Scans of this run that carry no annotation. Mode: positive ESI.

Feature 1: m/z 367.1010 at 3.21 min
strong (>30%): 333.0861 351.0974
medium (5-30%): 289.0944 331.0706 332.0723 334.0894 335.1011 352.1016
weak (<5%): 261.1008 277.0984 305.0874

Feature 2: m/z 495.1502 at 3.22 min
strong (>30%): 459.1184 477.1293
medium (5-30%): 363.0945 460.1226 461.1228 478.1326
weak (<5%): 462.1271 479.1349 480.1398 481.1253

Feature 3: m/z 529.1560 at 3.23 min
strong (>30%): 345.0887 363.0986 381.1074 493.1231 511.1367 526.2927
medium (5-30%): 160.0385 210.0556 268.0598 317.0869 346.0900 364.1006 379.0882 382.1115 384.0923 391.0821 403.0950 421.1013 475.1179 492.1354 494.1272 512.1387 513.1373 527.2969
weak (<5%): 296.0917 366.0829 385.0974 439.1120

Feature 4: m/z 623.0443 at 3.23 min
strong (>30%): 477.9882 540.0063
medium (5-30%): 331.9521 351.9621 393.9709 413.9796 415.9724 455.9934 457.9852 475.9948 478.9797 541.0057 558.0151
weak (<5%): 289.9435 559.0204

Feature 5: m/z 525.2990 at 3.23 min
strong (>30%): 345.0889 363.0975 381.1093 493.1243 511.1348
medium (5-30%): 120.0770 175.1071 178.0510 183.1477 228.0668 297.1295 298.0867 319.0751 348.0785 359.0990 373.0716 382.1156 384.0971 392.1008 427.0847 439.1186 472.1266 488.1140 489.1413 494.1367 506.1232 510.1541 512.1407

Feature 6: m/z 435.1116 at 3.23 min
strong (>30%): 148.0388 166.0495 224.0556 255.0515 283.0706
medium (5-30%): 92.0538 120.0445 139.0894 144.1054 149.0433 154.0518 188.0331 206.0435 225.0533 226.0704 242.0604 256.0536 281.0848 284.0739 288.0943 295.1057 304.0628 313.0685 325.1550 371.0889 379.0873 401.0690 419.0870

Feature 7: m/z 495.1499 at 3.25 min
strong (>30%): 459.1183 477.1304
medium (5-30%): 363.0975 460.1225 478.1326 479.1396
weak (<5%): 180.0644 299.0681 381.1029 461.1227 462.1305 463.1122 480.1407 481.1256

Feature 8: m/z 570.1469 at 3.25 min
strong (>30%): 516.1072 534.1135 535.1167 552.1266 570.1384
medium (5-30%): 114.0540 180.0689 200.1393 203.0542 213.1422 353.0697 386.0777 389.0757 424.1388 426.0723 444.0874 462.0995 463.0993 464.1204 480.0970 492.1033 517.1068 518.1416 532.1027 536.1301 553.1267 554.1596 568.1292

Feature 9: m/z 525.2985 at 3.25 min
strong (>30%): 363.1032 366.0857 488.1133 493.1239 506.1242 511.1330
medium (5-30%): 70.0676 86.0965 148.0367 166.0859 229.1579 236.0498 245.1230 309.0735 345.0910 364.1086 381.1053 384.1011 401.0823 445.0612 445.0945 463.0623 489.1200 491.1049 492.1563 500.1678 507.1156 508.1319

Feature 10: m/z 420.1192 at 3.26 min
strong (>30%): 146.0246 164.0342 202.0506 218.0455 220.0605 307.0721 325.0827 335.0668 353.0768 365.0770 371.0879
medium (5-30%): 134.0237 152.0339 160.0395 174.0545 200.0341 215.0459 230.0453 233.0561 248.0554 293.0568 308.0742 319.0717 337.0807 340.0687 347.0659 354.0797 383.0881

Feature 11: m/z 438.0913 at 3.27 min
strong (>30%): 353.0775 371.0877 427.0429
medium (5-30%): 121.0264 166.0510 202.0526 218.0458 220.0616 236.0522 248.0547 268.0803 274.0035 299.1099 310.0198 312.0361 335.0700 354.0777 357.0787 365.0772 372.0957 383.0532 383.0887 401.0878 419.1097 420.1160 421.0290 422.1570 423.0779

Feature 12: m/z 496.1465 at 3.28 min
strong (>30%): 180.0655 299.0655 317.0763 459.1180
medium (5-30%): 162.0548 181.0696 281.0564 300.0674 311.0990 329.1120 345.0861 363.0996 381.1141 421.1033 458.0988 460.1195 463.1142 476.1082 477.1279 478.1293 481.1209 482.1289
weak (<5%): 110.0714 163.0576 178.0476 282.0592 312.1055 373.0790

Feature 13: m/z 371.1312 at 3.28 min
strong (>30%): 333.0868 335.1041 351.0950
medium (5-30%): 70.0642 84.0808 106.0287 108.0472 134.0247 135.0329 152.0355 180.0996 187.0720 191.0721 213.0710 260.0842 264.1217 265.0618 266.0674 277.0981 289.0939 291.1169 294.0684 305.0949 307.1097 334.0893 336.1075 352.1001 353.1078

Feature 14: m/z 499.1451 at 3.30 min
strong (>30%): 345.0872 363.0974 381.1083 481.1238
medium (5-30%): 180.0654 268.0629 286.0711 317.0894 346.0911 364.1010 382.1110 403.0936 421.1026 422.1062 439.1133 462.1290 463.1152 464.1187 480.1409 482.1281 483.1296
weak (<5%): 347.0980 365.1021 385.0790 391.0952 435.1179 444.1233 445.1028

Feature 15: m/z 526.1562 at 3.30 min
strong (>30%): 490.1252 508.1348
medium (5-30%): 472.1152 491.1270 492.1306 509.1401 510.1375
weak (<5%): 473.1163

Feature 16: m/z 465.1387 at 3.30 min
strong (>30%): 429.1086 430.1105 447.1185
medium (5-30%): 431.1143 448.1228 449.1288
weak (<5%): 120.0786 160.0379 164.0327 352.0720 353.0764 370.0763 373.0536

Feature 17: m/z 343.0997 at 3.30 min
strong (>30%): 146.0597 148.0390 172.0393 307.0709
medium (5-30%): 86.0972 108.0418 118.0649 120.0441 120.0805 132.0437 134.0243 144.0433 145.0510 146.0242 147.0638 160.0387 166.0507 173.0442 190.0508 208.0766 223.0850 235.0874 238.0516 251.0840 279.0750 308.0750 325.0812 326.0820

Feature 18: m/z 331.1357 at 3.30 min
strong (>30%): 108.0807 295.1079 313.1178
medium (5-30%): 109.0831 144.0801 146.0234 168.1035 169.0809 169.1004 194.0842 225.1042 226.1052 242.1073 253.0995 257.1297 269.1307 285.1240 296.1115 314.1188 331.1393
weak (<5%): 118.0386 170.0957 176.0674 184.1008 193.0427 198.1165 199.0450 287.9956

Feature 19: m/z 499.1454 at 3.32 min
strong (>30%): 345.0873 363.0977 381.1078 481.1243
medium (5-30%): 269.0677 286.0698 317.0927 346.0900 347.0992 364.1010 382.1118 391.0952 403.0940 421.1041 435.1232 439.1130 444.1202 462.1296 463.1163 464.1183 480.1393 482.1254
weak (<5%): 160.0391 268.0584 365.1022 385.0848 445.1024 483.1309

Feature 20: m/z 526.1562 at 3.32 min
strong (>30%): 490.1249 508.1353 509.1374
medium (5-30%): 472.1188 491.1261 492.1340 510.1365
weak (<5%): 389.0783 425.0982 509.0679

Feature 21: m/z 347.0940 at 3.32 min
strong (>30%): 148.0398 166.0498
medium (5-30%): 92.0505 120.0444 149.0412
weak (<5%): 70.0636

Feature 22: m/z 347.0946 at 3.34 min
strong (>30%): 148.0391 166.0504
medium (5-30%): 92.0485 120.0445 149.0461
weak (<5%): 80.0142 102.0551 106.0656 116.0702 136.0349 148.0861 157.9563 163.0874 173.0536 182.0611 214.0767 227.0526 311.1017

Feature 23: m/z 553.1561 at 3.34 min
strong (>30%): 322.0584 323.0626 339.0648 340.0666
medium (5-30%): 110.0713 136.0381 164.0371 196.0602 203.0753 229.1577 250.0707 305.0613 321.0494 324.0580 341.0736 357.0758 358.0761 369.0744 403.1142 457.1055 496.0723 516.0952 518.1225 533.1431 534.1186 536.1391 551.1086 551.1957

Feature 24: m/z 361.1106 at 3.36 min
strong (>30%): 162.0549 180.0659
medium (5-30%): 106.0648 134.0602 163.0580

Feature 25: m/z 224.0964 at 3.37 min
strong (>30%): 108.0447 136.0392 206.0811
medium (5-30%): 80.0495 81.0535 92.0522
weak (<5%): 148.0365 149.0473 152.9550 178.0806

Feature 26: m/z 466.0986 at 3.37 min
strong (>30%): 412.0570 430.0670 431.0713 448.0767
medium (5-30%): 413.0614 429.1058 447.1203 448.1267 449.0788
weak (<5%): 267.0447 356.0681 369.0865 414.0629 432.0765

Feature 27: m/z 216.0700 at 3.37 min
strong (>30%): 115.0538 141.0582 142.0650 170.0604
medium (5-30%): 140.0468 143.0666 144.0709 154.0647 171.0643
weak (<5%): 116.0541 155.0596 156.0467 168.0372 198.0534 199.0572

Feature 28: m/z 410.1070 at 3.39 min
strong (>30%): 374.0776 392.0887
medium (5-30%): 178.0501 262.0991 273.0661 290.0936 292.0745 301.0611 318.0870 320.0679 330.0885 331.0800 346.0827 375.0810 393.0921 410.1019
weak (<5%): 160.0410 239.0452 240.0540 302.0893 321.0742 329.0547 338.0788 347.0844 357.0513 364.0939 376.0830

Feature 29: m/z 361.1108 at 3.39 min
strong (>30%): 162.0549 180.0658
medium (5-30%): 106.0647 134.0606 163.0570

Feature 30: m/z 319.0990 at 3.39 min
strong (>30%): 255.0777 283.0713 301.0822
medium (5-30%): 120.0446 171.0919 182.0620 199.0858 210.0564 211.0859 212.0714 213.0660 227.0797 239.0812 241.0614 256.0803 273.0924 284.0743
weak (<5%): 132.0455 154.0645 166.0522 184.0703 185.0687 209.0734 228.0862 302.0870

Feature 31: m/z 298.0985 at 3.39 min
strong (>30%): 120.0443 148.0396 166.0495
medium (5-30%): 92.0490 149.0419
weak (<5%): 121.0478

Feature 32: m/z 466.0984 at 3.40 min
strong (>30%): 412.0553 430.0669 448.0817
medium (5-30%): 345.0446 388.1028 413.0634 428.0500 429.1097 431.0710 432.0715 447.1165 449.0824 450.0786
weak (<5%): 160.0436 168.1169 187.1471 188.0366 207.0603 209.0549 300.0877 310.0438 328.0648 329.0910 377.0748 384.0599 407.1120 429.0609 445.0997

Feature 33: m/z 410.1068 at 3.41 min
strong (>30%): 374.0773 392.0870
medium (5-30%): 160.0381 178.0498 239.0451 274.1028 290.0945 292.0703 301.0606 302.0904 318.0886 320.0674 321.0727 330.0892 346.0860 375.0781 393.0952 394.1791 410.1014
weak (<5%): 84.0816 152.0395 229.0631 241.0592 262.0969 319.0884 329.0519 332.0695 373.0833

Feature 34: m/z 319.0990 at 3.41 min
strong (>30%): 199.0859 227.0818 255.0771 283.0715 301.0804
medium (5-30%): 120.0407 154.0660 171.0916 182.0629 183.0877 184.0735 185.0781 211.0855 212.0649 213.0668 239.0846 256.0796 273.0882 284.0728
weak (<5%): 130.0650 156.0678 157.0765 166.0625 172.0987 198.0556 210.0553 238.0424 242.0607

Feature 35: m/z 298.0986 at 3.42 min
strong (>30%): 120.0441 148.0389
medium (5-30%): 92.0484 149.0394 166.0495
weak (<5%): 80.0117 91.0543 114.0639 127.0298 131.0702 158.9306 203.0209 278.0106 280.0908 289.1010

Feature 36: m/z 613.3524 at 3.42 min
strong (>30%): 574.1501 575.1500 592.1592 593.1542 610.1636
medium (5-30%): 69.0337 72.0799 129.0989 160.0367 319.1004 368.0510 397.0887 556.1315 557.1420 558.0218 562.1083 598.1515 611.1685

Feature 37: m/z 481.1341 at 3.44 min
strong (>30%): 427.0921 445.1035 463.1144
medium (5-30%): 428.0954 446.1060 464.1162
weak (<5%): 429.0984 447.1100

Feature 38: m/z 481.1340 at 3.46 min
strong (>30%): 427.0928 445.1027 463.1135
medium (5-30%): 428.0963 444.1162 446.1066 464.1163
weak (<5%): 429.1016 447.1103 462.1297 465.1190

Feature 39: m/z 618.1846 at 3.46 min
strong (>30%): 232.0605 250.0706 383.0880 540.0069 558.0170 582.1498 600.1621 601.1637
medium (5-30%): 214.0511 234.0736 331.9544 351.0953 365.0777 369.0905 387.0973 388.0997 393.9696 448.1237 449.1323 455.9870 475.9939 477.9911 564.1389 580.1371 598.1429 599.1501 602.1633 616.1554

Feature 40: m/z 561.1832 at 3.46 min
strong (>30%): 349.0803 367.0912 373.0822 381.1080 391.0926 399.1197 423.1176 543.1589
medium (5-30%): 201.1222 288.0829 331.0727 350.0840 355.0737 363.0982 364.1016 368.0976 374.0885 382.1175 387.1038 392.1015 400.1213 405.1053 406.1116 411.1143 424.1249 465.1331 511.1342 512.1477

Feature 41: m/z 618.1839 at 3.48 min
strong (>30%): 214.0501 232.0604 250.0701 383.0866 540.0065 580.1338 582.1492 598.1457 600.1602 601.1650 616.1545
medium (5-30%): 233.0644 351.0972 365.0775 369.0992 387.0969 393.9729 413.9755 449.1328 455.9905 475.9957 477.9899 558.0151 562.1258 564.1382 581.1385 583.1531 599.1445

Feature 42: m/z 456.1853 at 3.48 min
strong (>30%): 283.0703 301.0825 319.0930 375.1367 393.1442 420.1540 421.1420 438.1655 439.1537
medium (5-30%): 190.0874 207.0758 255.0768 257.1302 275.1422 284.0715 302.0810 303.1346 304.1364 332.0997 347.1327 361.1158 362.1279 376.1187 377.1500 394.1463 402.1460 403.1481 422.1459

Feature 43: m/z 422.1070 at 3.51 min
strong (>30%): 386.0771 404.0878
medium (5-30%): 358.0812 387.0795 405.0903
weak (<5%): 302.0919 330.0877 388.0819

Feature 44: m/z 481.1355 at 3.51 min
strong (>30%): 427.0951 444.1185 445.1059 462.1308 463.1219
medium (5-30%): 428.0935 446.1111 447.1114 449.1159 464.1259
weak (<5%): 136.0385 164.0340 172.0422 184.0778 187.1436 241.0750 370.0848 375.0965 425.0966 426.1050 429.0951 442.0995 443.1033 443.1384 461.1024 464.1949 465.1178 478.1353

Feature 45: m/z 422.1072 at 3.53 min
strong (>30%): 386.0770 404.0874
medium (5-30%): 358.0821 387.0814 405.0910
weak (<5%): 330.0861 388.0844

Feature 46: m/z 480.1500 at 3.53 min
strong (>30%): 444.1189 462.1308 463.1302
medium (5-30%): 427.0930 445.1205 446.1127 464.1292
weak (<5%): 86.0948 460.1104 461.0926 461.1274

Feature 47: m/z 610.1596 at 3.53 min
strong (>30%): 574.1260 592.1362 593.1398
medium (5-30%): 496.0852 497.1010 514.1022 524.0874 525.0884 526.0924 542.0933 556.1125 557.1262 560.1110 575.1271 576.1418 590.1393 590.1854 594.1440
weak (<5%): 95.0506 130.0629 331.0937 423.1266 433.1144 492.1302 498.1018 543.1041 591.1398 608.1430

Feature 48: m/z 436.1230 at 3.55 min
strong (>30%): 400.0937 418.1028
medium (5-30%): 372.0973 399.0956 401.0964 419.1059
weak (<5%): 402.1022 417.1078

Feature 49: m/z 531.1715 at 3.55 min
strong (>30%): 349.0821 367.0931 373.0816 379.0927 381.1070 391.0934 395.0897 399.1183 405.1078 423.1181 513.1505
medium (5-30%): 73.0284 350.0855 355.0685 363.0976 368.0976 377.0770 382.1121 400.1212 424.1220 445.1053 457.1041 463.1105 475.1132 481.1226 495.1450 499.1394 514.1550

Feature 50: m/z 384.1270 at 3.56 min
strong (>30%): 185.0716 186.0558 213.0659 231.0745 331.0710 349.0821 366.1067
medium (5-30%): 130.0652 144.0453 157.0771 158.0607 187.0603 197.0447 204.0660 205.0696 214.0683 215.0680 232.0803 326.0823 332.0742 348.0985 350.0841 367.1080
weak (<5%): 136.0384 211.0982 333.0643 348.0574 351.0876

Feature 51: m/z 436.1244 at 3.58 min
strong (>30%): 399.0980 400.0948 417.1081 418.1049
medium (5-30%): 371.1026 372.1013 401.0973 419.1075
weak (<5%): 355.1064

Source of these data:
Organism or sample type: Homo sapiens
Instrument: maXis
Preparation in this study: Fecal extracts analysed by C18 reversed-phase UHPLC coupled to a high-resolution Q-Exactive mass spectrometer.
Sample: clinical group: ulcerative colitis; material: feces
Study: IBD Severity Part 2 Human Samples
Tags: Human, IBD, Fecal, Serum
MassIVE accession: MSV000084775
